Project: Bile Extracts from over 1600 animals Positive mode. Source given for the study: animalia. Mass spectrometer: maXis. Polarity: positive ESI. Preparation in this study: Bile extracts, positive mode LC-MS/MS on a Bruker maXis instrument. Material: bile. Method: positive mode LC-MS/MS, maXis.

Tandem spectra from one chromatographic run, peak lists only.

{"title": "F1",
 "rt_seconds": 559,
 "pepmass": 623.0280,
 "masses": [623.029,558.014,540.994,540.003,477.990,475.991,455.987,415.977,413.982,393.979,331.951,311.947,291.940,289.924],
 "heights": [68,29,14,100,47,24,23,12,19,19,18,12,9,9]}

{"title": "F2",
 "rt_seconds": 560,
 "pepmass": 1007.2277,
 "masses": [1007.223,1005.226,1005.060,1004.858],
 "heights": [76,100,7,3]}

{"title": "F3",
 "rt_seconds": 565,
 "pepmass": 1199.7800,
 "masses": [1199.783,1197.757,1197.672,1197.472,785.301,359.020,313.115,206.904],
 "heights": [100,9,2,2,2,2,2,2]}

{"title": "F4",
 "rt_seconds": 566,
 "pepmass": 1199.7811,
 "masses": [1199.772,1198.195,1197.755,1197.522,793.609,226.955],
 "heights": [100,2,6,3,2,2]}

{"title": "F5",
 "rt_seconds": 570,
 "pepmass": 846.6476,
 "masses": [846.635,775.584,724.573,711.561,574.242,573.368,542.231,432.888,357.125,269.021,200.955],
 "heights": [100,5,4,4,5,6,4,5,4,5,5]}

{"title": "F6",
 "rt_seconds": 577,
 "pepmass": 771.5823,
 "masses": [771.581,488.313,362.909,324.901,294.960,292.151,276.870,226.952,151.153,132.986],
 "heights": [100,6,6,6,5,5,5,42,5,8]}

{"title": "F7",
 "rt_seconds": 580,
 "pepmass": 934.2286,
 "masses": [934.230,932.228,931.224,930.227,929.232],
 "heights": [17,70,100,46,3]}

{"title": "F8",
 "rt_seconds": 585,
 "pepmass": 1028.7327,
 "masses": [1028.721,686.437,685.427,365.256,365.230,365.138,294.928,227.956,226.952,226.922,226.898,216.913,184.886,158.966],
 "heights": [100,10,13,6,7,15,8,7,53,5,6,6,6,16]}

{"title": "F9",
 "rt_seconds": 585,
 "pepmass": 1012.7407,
 "masses": [1012.726,811.594,692.656,687.429,686.430,685.437,674.634,664.627,437.876,350.218,349.065,291.251,226.951,216.921],
 "heights": [100,6,8,10,37,33,7,7,6,7,7,7,39,16]}

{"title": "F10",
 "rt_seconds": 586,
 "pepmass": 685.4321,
 "masses": [685.432],
 "heights": [100]}

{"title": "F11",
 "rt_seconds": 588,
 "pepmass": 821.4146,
 "masses": [688.443,687.448,687.385,686.433,686.321,685.430,685.306,226.955],
 "heights": [4,15,5,46,6,100,7,7]}

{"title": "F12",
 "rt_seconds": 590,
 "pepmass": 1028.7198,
 "masses": [1028.732,1026.682,893.702,892.704,892.654,690.624,686.437,685.460,498.908,433.242,365.132,227.958,226.950,158.963],
 "heights": [100,6,7,10,10,7,5,8,7,4,17,6,43,13]}

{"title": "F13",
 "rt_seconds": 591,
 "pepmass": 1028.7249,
 "masses": [1028.729,1025.756,893.702,892.694,892.629,892.559,824.662,685.425,365.140,327.227,270.973,226.954,158.968,135.013],
 "heights": [100,8,8,8,11,7,5,10,9,5,6,33,10,6]}

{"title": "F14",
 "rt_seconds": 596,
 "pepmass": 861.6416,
 "masses": [861.639,858.659,798.469,601.440,601.400,228.946,226.951,216.932,199.112,198.131,184.068,169.072,158.968,147.989],
 "heights": [100,4,4,4,7,4,17,4,4,13,4,4,6,4]}

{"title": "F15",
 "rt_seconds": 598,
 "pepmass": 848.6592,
 "masses": [848.662,846.632,846.461,765.382,715.524,498.897,485.321,484.322,447.017,342.924,298.024,288.155,226.951,216.918],
 "heights": [100,3,4,3,3,3,3,4,3,3,3,3,9,6]}

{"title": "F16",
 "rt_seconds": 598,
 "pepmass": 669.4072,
 "masses": [667.541,603.392,602.418,602.360,601.423,370.345,369.352,234.081,233.077,226.954,175.148,158.961,135.001,109.106],
 "heights": [10,5,30,5,61,7,8,11,100,12,5,7,4,6]}

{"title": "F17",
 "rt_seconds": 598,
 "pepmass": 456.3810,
 "masses": [456.379,192.103,191.093,190.088,134.998],
 "heights": [100,8,8,47,4]}

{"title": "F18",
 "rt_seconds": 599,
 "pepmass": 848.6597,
 "masses": [848.660,717.529,686.421,664.565,485.323,342.241,272.975,227.959,226.947,200.955,158.962],
 "heights": [100,1,1,1,1,2,1,1,3,2,1]}

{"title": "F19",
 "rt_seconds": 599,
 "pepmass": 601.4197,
 "masses": [601.419,243.203,235.099,234.083,233.076,226.950,175.150,161.129,158.969,149.134,147.118,135.005,133.107,123.109],
 "heights": [28,6,5,17,100,9,4,13,7,4,6,8,6,5]}

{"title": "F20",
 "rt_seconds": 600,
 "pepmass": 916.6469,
 "masses": [870.638,851.667,850.670,850.576,849.668,849.606,848.660,848.497,848.404,601.430,574.864,294.935,226.953,158.957],
 "heights": [3,5,27,5,59,19,100,8,4,4,3,3,10,4]}

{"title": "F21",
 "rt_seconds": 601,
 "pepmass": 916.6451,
 "masses": [870.632,851.667,850.667,850.606,849.662,849.605,849.514,848.656,848.515,848.448,226.951],
 "heights": [3,4,18,5,63,25,4,100,8,7,4]}

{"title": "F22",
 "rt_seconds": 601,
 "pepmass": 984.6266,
 "masses": [982.724,850.682,849.658,849.520,849.431,848.659,846.639,270.977,226.951],
 "heights": [7,24,77,6,6,100,5,6,15]}

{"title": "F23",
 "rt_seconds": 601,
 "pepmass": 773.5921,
 "masses": [773.592,771.505,601.388,350.996,332.976,294.931,261.963,259.221,227.959,226.956,226.910,200.954,198.966,158.967],
 "heights": [100,10,5,5,5,9,5,5,5,38,6,6,5,19]}

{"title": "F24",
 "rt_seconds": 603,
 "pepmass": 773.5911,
 "masses": [773.592,771.487,696.577,634.553,571.857,226.951,200.955,175.033,171.115,158.967],
 "heights": [100,9,5,5,5,43,7,5,5,18]}

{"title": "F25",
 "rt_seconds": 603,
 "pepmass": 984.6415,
 "masses": [851.670,850.672,850.559,849.666,848.655,848.562,655.031,507.188,475.026,438.845,340.979,327.247,226.961],
 "heights": [6,32,5,53,100,6,5,5,5,8,5,5,7]}

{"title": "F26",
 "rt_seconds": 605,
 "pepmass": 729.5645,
 "masses": [729.560,727.480,727.430,704.458,688.449,687.442,686.443,686.246,685.436,685.237,455.028,339.210,226.948,226.928],
 "heights": [100,15,8,5,8,21,57,5,86,5,4,6,6,6]}

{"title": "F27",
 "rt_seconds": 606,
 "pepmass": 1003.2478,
 "masses": [1003.250,429.079,373.094,371.095,362.917,361.027,360.035,359.031,357.059,356.071,355.071,299.063,226.956,223.063],
 "heights": [100,2,3,3,2,4,3,4,2,5,11,3,4,3]}

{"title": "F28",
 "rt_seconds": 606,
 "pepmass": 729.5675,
 "masses": [729.560,727.503,727.443,726.581,687.440,687.406,686.440,685.432,685.330,685.268,384.339,330.248,233.072,132.993],
 "heights": [78,10,17,5,17,10,76,100,15,10,5,5,4,5]}

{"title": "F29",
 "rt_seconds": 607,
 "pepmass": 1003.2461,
 "masses": [1003.246,431.084,430.085,429.093,373.078,360.041,359.031,357.069,356.074,355.065,301.051,300.065,299.063,226.954],
 "heights": [100,3,3,3,3,2,6,5,6,5,3,2,4,3]}

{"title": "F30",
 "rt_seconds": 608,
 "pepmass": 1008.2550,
 "masses": [1008.254,1006.243,1006.019,1005.249,1005.105,1005.007,1004.244,1004.106,1003.251],
 "heights": [16,61,4,100,13,4,54,6,5]}

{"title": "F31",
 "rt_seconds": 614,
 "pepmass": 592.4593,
 "masses": [592.467,589.516,589.398,226.953,225.123,225.093,224.124,158.961,134.992],
 "heights": [29,3,4,4,11,6,100,4,3]}

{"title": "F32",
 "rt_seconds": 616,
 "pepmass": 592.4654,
 "masses": [592.467,311.300,273.036,266.989,254.980,252.880,225.115,224.125,224.084,194.199,184.987,162.036,132.993],
 "heights": [30,5,4,6,4,5,13,100,14,4,4,4,4]}

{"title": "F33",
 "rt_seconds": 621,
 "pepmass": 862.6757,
 "masses": [862.663,859.553,588.834,556.867,420.867,354.881,339.295,226.948,200.950,158.969,107.966],
 "heights": [100,6,5,6,7,5,5,19,6,6,5]}

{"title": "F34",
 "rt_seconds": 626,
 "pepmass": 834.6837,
 "masses": [834.682,832.664,776.606,523.182,430.909,426.864,362.901,294.945,226.952,158.966],
 "heights": [100,15,5,5,6,5,8,9,44,23]}

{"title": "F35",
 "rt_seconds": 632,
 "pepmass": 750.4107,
 "masses": [750.412,713.380,712.375,712.281,711.378,710.380,710.271,709.378,709.135,694.325,383.182,276.950,226.952,135.007],
 "heights": [6,5,17,6,63,58,4,100,3,4,4,4,7,4]}

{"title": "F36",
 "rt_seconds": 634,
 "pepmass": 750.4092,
 "masses": [750.406,713.383,712.388,711.381,711.206,710.387,709.380,693.346,270.982,226.956],
 "heights": [5,4,17,53,3,46,100,3,4,5]}

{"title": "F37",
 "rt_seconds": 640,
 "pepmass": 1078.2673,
 "masses": [1078.270,1012.709,878.705,430.902,373.111,372.099,362.905,361.001,360.027,355.057,300.066,294.942,285.017,226.950],
 "heights": [100,6,13,7,6,11,8,6,6,6,7,7,6,35]}

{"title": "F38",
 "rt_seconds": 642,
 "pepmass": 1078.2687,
 "masses": [1078.273,429.092,373.083,371.095,362.925,362.037,361.024,358.068,357.064,356.067,355.076,355.042,299.058,226.955],
 "heights": [100,7,4,5,4,4,8,4,8,5,8,4,7,8]}

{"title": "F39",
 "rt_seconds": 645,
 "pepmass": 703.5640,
 "masses": [703.565,701.547,579.271,405.259,326.890,321.233,320.206,319.220,319.191,294.928,244.968,226.952,184.074,158.967],
 "heights": [77,26,4,4,4,11,5,8,5,9,6,100,4,20]}

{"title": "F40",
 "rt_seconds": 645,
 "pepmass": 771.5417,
 "masses": [705.560,704.558,704.486,703.562,703.425,702.569,702.529,701.542,430.922,362.915,270.988,226.952,226.916,158.954],
 "heights": [14,29,16,75,10,8,9,9,11,12,8,100,9,14]}

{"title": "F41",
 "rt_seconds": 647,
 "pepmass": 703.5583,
 "masses": [703.559,701.564,701.505,701.447,405.315,363.919,362.929,321.234,320.231,319.227,244.987,227.932,226.950,158.963],
 "heights": [56,24,21,5,5,5,11,9,8,20,6,6,100,20]}

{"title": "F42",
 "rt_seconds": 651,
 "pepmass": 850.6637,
 "masses": [848.670,848.607,440.951,355.075,270.981,243.942,226.955,158.967],
 "heights": [66,88,71,53,73,45,100,44]}

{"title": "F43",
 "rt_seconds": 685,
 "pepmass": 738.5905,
 "masses": [735.505,691.472,674.613,672.615,671.610,671.490,670.752,670.608,670.466,369.341,308.949,226.951,158.945],
 "heights": [4,3,5,11,29,4,3,100,4,3,3,13,3]}

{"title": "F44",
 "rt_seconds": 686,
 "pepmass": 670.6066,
 "masses": [670.603,315.010,238.047],
 "heights": [100,3,2]}

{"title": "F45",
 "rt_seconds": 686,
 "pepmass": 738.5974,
 "masses": [673.628,672.609,672.549,671.609,671.503,671.406,670.609,367.249,226.944],
 "heights": [4,11,4,44,4,4,100,3,4]}

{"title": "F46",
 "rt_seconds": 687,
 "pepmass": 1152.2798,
 "masses": [1152.281,505.097,445.120,429.032,416.035,360.036,355.075,355.042,338.961,299.058,299.003,239.098,226.951,150.049],
 "heights": [100,7,7,7,7,12,23,8,10,10,9,13,15,7]}

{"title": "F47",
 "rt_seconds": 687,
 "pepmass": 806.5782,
 "masses": [674.601,673.621,672.623,672.550,671.615,671.485,670.603,670.390,226.948,158.969],
 "heights": [3,6,13,5,60,4,100,4,5,4]}

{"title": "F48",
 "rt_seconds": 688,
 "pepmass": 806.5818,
 "masses": [673.634,672.617,672.556,672.502,671.607,671.488,670.605,670.520,327.235,226.953,222.960,200.950],
 "heights": [5,13,6,4,57,10,100,21,4,7,4,5]}

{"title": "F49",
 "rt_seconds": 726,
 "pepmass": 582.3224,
 "masses": [582.319,449.233,243.938,227.952,226.953,213.977,177.072,176.072,175.034,169.988,159.970,158.967,107.973,107.921],
 "heights": [28,10,6,6,21,13,6,11,7,100,5,24,7,4]}

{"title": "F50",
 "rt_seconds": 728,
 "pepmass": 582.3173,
 "masses": [582.321,449.239,243.937,226.952,213.975,175.953,171.973,169.987,169.934,158.961,107.970,105.067],
 "heights": [21,3,9,10,16,4,3,100,4,12,3,3]}

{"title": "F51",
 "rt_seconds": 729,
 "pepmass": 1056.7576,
 "masses": [1056.756,1054.751,718.291,650.307,582.308,560.257,515.854,447.905,430.913,362.929,294.932,243.937,226.949,158.964],
 "heights": [100,13,11,8,14,7,11,10,18,9,9,19,71,7]}

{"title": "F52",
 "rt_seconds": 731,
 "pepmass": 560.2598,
 "masses": [560.261,558.242,558.140,558.082,445.268,355.910,226.952,218.924,216.926,200.945,158.963,152.961,148.005],
 "heights": [100,11,1,1,1,1,4,3,3,2,3,1,1]}

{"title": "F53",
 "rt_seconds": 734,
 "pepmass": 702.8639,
 "masses": [430.915,362.926,294.941,226.953,185.078,184.074,158.965],
 "heights": [6,10,4,100,5,85,19]}

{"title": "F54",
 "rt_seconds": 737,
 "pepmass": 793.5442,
 "masses": [727.561,726.561,725.554,725.428,668.487,667.486,667.387,666.482,544.498,543.497,542.486,226.951,158.967,146.983],
 "heights": [10,40,66,6,14,45,6,98,7,35,100,5,5,22]}

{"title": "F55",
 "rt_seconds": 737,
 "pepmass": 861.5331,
 "masses": [727.543,726.556,725.553,725.445,668.481,667.468,667.389,666.476,666.333,543.489,542.484,226.950,184.072,146.984],
 "heights": [8,41,82,10,10,30,7,100,7,28,63,21,22,11]}

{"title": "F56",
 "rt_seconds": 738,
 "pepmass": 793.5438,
 "masses": [727.566,726.560,725.551,668.487,667.489,666.479,666.313,544.499,543.494,543.405,542.489,226.948,184.070,146.983],
 "heights": [12,31,74,11,40,100,4,5,31,4,81,6,7,20]}

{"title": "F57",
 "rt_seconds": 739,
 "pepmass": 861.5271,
 "masses": [727.555,727.480,726.562,726.509,725.556,668.480,667.489,667.409,666.484,542.504,306.906,226.953,184.073,158.961],
 "heights": [11,4,47,19,100,7,13,7,35,7,5,10,24,5]}

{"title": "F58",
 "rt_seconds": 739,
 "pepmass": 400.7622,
 "masses": [274.014,272.995,264.267,257.997,256.001,214.935,185.077,184.074],
 "heights": [12,4,8,5,22,3,7,100]}

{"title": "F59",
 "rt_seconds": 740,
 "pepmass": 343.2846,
 "masses": [265.268,264.273,256.258,250.260,185.078,184.074,183.993,125.004],
 "heights": [16,78,7,7,10,100,4,8]}

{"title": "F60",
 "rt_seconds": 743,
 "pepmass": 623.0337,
 "masses": [623.032,558.015,541.005,540.005,477.987,475.992,455.988,415.966,413.971,393.969,352.945,351.965,331.950,269.936],
 "heights": [100,36,16,91,45,24,24,17,16,25,7,14,13,9]}

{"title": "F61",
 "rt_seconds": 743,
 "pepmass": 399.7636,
 "masses": [297.032,274.014,272.995,264.266,257.009,256.004,254.006,214.944,185.075,184.074,151.983,133.975,133.955,104.110],
 "heights": [4,35,5,19,6,59,6,10,8,100,7,11,4,6]}

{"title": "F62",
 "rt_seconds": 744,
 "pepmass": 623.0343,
 "masses": [623.034,558.018,541.009,540.008,477.988,475.992,457.981,455.987,415.969,413.977,393.970,351.965,331.953,289.942],
 "heights": [89,36,13,100,37,26,12,23,14,20,31,12,14,11]}

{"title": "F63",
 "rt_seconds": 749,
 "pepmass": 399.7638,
 "masses": [393.970,373.973,274.015,264.269,257.005,255.999,237.986,184.074,151.983,149.989,133.971,131.979,115.961,104.111],
 "heights": [10,11,28,32,13,70,9,100,35,9,55,14,18,8]}

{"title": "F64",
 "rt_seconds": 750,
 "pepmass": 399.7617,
 "masses": [393.974,328.201,297.033,274.014,264.264,256.003,214.942,188.925,184.072,156.988,151.983,133.972,115.964,113.962],
 "heights": [13,16,12,34,17,100,12,13,78,17,31,61,24,15]}

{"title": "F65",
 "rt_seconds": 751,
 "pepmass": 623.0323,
 "masses": [623.034,558.016,541.006,540.007,477.990,475.994,455.986,415.975,413.976,393.970,353.955,351.961,331.952,289.946],
 "heights": [92,37,12,100,40,23,19,14,15,26,7,12,12,7]}

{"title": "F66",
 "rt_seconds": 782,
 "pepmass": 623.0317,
 "masses": [623.032,558.017,541.012,540.006,477.988,475.994,457.981,455.986,415.973,413.978,393.969,351.960,331.951,289.944],
 "heights": [98,37,13,100,39,25,8,24,15,15,25,12,12,8]}

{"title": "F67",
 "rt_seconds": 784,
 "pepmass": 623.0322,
 "masses": [623.033,558.016,541.011,540.007,477.989,475.995,457.985,455.987,415.973,413.975,393.969,351.960,331.954,289.947],
 "heights": [90,35,12,100,35,22,7,19,13,17,24,8,12,8]}

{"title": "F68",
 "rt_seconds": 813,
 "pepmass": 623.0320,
 "masses": [623.032,558.015,541.011,540.007,477.986,475.995,457.985,455.989,415.973,413.977,393.971,351.960,331.954,289.942],
 "heights": [87,32,14,100,35,21,6,19,16,16,21,9,13,8]}

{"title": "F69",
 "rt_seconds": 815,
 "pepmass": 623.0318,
 "masses": [623.035,558.018,541.007,540.006,477.989,475.995,457.982,455.988,415.973,413.978,393.967,351.959,331.953,291.939],
 "heights": [95,39,13,100,41,25,7,22,15,16,24,10,13,6]}
